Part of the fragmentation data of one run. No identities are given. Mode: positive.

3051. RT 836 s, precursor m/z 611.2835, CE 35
195.079(11)  196.147(9)  224.173(3)  236.190(7)  237.235(4)  336.330(2)  337.238(3)  365.367(8)  366.219(11)  367.204(5)  368.151(6)  369.187(11)  370.245(3)  397.242(48)  398.227(100)  399.315(21)  435.225(3)  436.183(7)  437.168(15)  438.242(3)  448.165(44)  449.218(99)  450.161(28)  577.576(3)  578.310(32)  579.369(9)  592.185(3)  593.367(6)

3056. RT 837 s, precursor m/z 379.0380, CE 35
310.037(39)  310.964(100)

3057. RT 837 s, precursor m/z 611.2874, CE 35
174.172(3)  195.063(14)  196.018(6)  224.137(2)  236.188(7)  237.144(5)  337.148(2)  349.299(2)  365.181(6)  366.183(11)  367.292(2)  368.220(6)  369.202(9)  397.258(42)  398.276(95)  399.346(14)  435.214(4)  436.253(7)  437.154(10)  438.104(2)  448.158(41)  449.185(100)  450.197(18)  561.262(2)  578.225(32)  579.315(7)  592.177(3)  593.211(4)

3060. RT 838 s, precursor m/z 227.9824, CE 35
88.102(3)  126.111(1)  140.071(1)  165.149(2)  166.157(3)  167.178(1)  185.128(3)  186.990(100)  191.090(1)  193.218(1)  199.885(2)  205.131(3)  209.139(4)  210.130(12)  211.160(3)  212.204(3)  215.985(2)  220.072(1)

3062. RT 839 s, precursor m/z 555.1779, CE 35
223.088(6)  231.217(4)  298.019(5)  355.130(8)  356.125(16)  370.881(38)  371.965(100)  408.955(11)  418.370(5)  425.657(4)  452.814(3)  467.423(11)  496.561(4)  508.214(3)  508.881(18)  513.735(7)  518.946(9)  519.914(33)  524.743(6)  526.266(18)  533.053(4)  536.685(22)  537.341(27)  539.920(22)  540.818(3)  542.756(4)  545.631(3)  548.273(8)

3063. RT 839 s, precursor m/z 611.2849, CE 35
174.082(2)  195.046(14)  196.197(6)  223.991(2)  236.133(5)  237.239(3)  337.336(4)  355.247(2)  365.414(4)  366.171(10)  367.243(5)  368.195(5)  369.162(14)  370.333(2)  397.249(45)  398.247(87)  399.274(21)  435.232(3)  436.165(5)  437.116(14)  438.206(4)  448.177(37)  449.230(100)  450.321(28)  578.218(31)  579.383(12)  592.244(3)  593.272(7)

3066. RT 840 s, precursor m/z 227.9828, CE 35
88.115(2)  102.058(2)  155.827(2)  171.907(2)  181.994(2)  184.167(2)  186.990(100)  190.121(2)  191.209(2)  192.175(2)  200.194(3)  204.825(3)  209.229(5)  210.138(8)  211.036(2)  212.149(4)  215.993(2)  224.997(2)

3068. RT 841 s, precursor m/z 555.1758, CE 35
355.077(9)  356.000(15)  370.865(32)  371.997(100)  381.465(5)  408.818(8)  444.898(9)  465.219(4)  467.817(4)  469.133(5)  481.742(5)  482.883(6)  495.420(6)  508.689(23)  509.581(5)  511.858(4)  519.369(12)  520.003(8)  522.950(7)  531.431(6)  534.729(5)  536.492(11)  537.218(28)  537.953(7)  539.565(6)  540.328(6)  541.063(4)  548.562(8)

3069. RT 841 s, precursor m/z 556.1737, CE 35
208.974(12)  267.086(18)  355.210(22)  357.046(22)  371.077(74)  372.192(60)  373.003(100)  408.856(6)  434.899(30)  441.474(13)  454.850(10)  476.961(7)  485.547(7)  487.974(20)  509.873(42)  513.110(16)  514.168(12)  520.956(31)  524.954(7)  527.663(20)  528.484(8)  537.777(58)  538.717(24)  540.245(16)  540.992(20)  542.003(29)  545.303(9)  548.211(7)

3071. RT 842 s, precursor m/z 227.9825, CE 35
66.922(1)  71.074(2)  86.082(3)  88.969(1)  97.128(3)  113.096(1)  128.105(5)  129.920(2)  133.048(1)  153.117(1)  156.087(2)  157.085(2)  159.195(2)  165.154(3)  166.131(6)  182.076(5)  183.968(3)  184.971(1)  186.988(100)  192.232(1)  193.048(3)  200.195(6)  204.960(9)  209.235(14)  210.154(14)  211.206(6)  212.112(7)  213.028(5)

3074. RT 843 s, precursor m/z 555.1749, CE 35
301.135(5)  315.303(6)  336.358(3)  355.228(6)  356.161(13)  366.914(3)  370.977(43)  372.076(100)  408.712(13)  417.991(4)  434.488(3)  460.542(4)  467.251(5)  482.049(6)  507.884(7)  508.834(9)  514.074(7)  518.909(5)  519.797(17)  526.619(5)  531.108(4)  536.827(9)  537.440(17)  538.263(11)  539.800(13)  540.989(4)  543.475(6)  548.856(11)

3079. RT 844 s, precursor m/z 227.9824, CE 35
94.970(3)  96.063(2)  107.102(2)  130.126(2)  135.159(3)  140.077(1)  144.163(2)  149.143(2)  156.161(2)  158.154(2)  165.216(3)  166.198(3)  174.056(1)  182.084(4)  183.954(5)  184.951(2)  186.935(100)  190.026(2)  191.179(3)  193.196(2)  199.981(6)  205.029(6)  207.048(1)  210.086(9)  211.134(6)  211.975(5)  212.965(1)  220.199(1)

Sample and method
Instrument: LTQ-FT (Thermo Fisher Scientific)
Sample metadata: a blank or control run
Project: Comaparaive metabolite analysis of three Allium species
